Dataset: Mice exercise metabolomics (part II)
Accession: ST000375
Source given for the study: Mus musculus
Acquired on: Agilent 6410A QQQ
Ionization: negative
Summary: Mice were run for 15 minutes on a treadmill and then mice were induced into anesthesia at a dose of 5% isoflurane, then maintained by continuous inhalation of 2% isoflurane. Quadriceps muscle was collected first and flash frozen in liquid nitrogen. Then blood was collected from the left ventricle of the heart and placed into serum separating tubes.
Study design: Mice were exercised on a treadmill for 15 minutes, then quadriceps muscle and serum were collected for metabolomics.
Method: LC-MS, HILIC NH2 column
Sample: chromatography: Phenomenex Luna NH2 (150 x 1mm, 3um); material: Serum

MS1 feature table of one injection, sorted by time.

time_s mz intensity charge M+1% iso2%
835 261.058 1.2e3 - - -
835 503.274 1.0e3 1 39 61
835 171.138 9.6e2 - - -
835 129.091 6.9e2 - - -
836 129.095 8.8e2 - - -
836 174.830 7.3e2 - - -
836 257.925 7.0e2 - - -
838 172.834 1.6e3 - - -
838 121.031 9.3e2 - - -
838 488.287 7.3e2 - - -
839 176.048 1.5e3 - - -
839 489.283 1.3e3 - - -
839 221.848 7.7e2 - - -
840 192.071 7.9e2 - - -
841 209.935 1.5e3 - - -
841 177.042 1.1e3 - - -
841 195.037 1.1e3 - - -
841 341.034 7.4e2 - - -
842 581.370 1.1e3 - - -
843 209.065 6.8e2 - - -
844 312.909 8.2e2 - - -
844 155.951 8.0e2 - - -
845 161.844 1.8e3 - - -
845 174.832 8.3e2 - - -
846 285.102 1.7e3 - - -
846 287.913 1.5e3 - - -
848 259.818 8.6e2 - - -
848 447.280 7.4e2 - - -
849 635.353 9.0e2 1 53 -
849 417.073 7.8e2 - - -
849 163.843 7.0e2 - - -
850 221.844 9.8e2 - - -
850 444.243 7.5e2 - - -
852 196.906 1.0e3 - - -
852 335.798 8.3e2 - - -
852 270.900 6.9e2 - - -
853 299.824 1.5e3 - - -
854 138.945 7.6e2 - - -
855 233.046 1.1e3 - - -
855 272.889 8.7e2 - - -
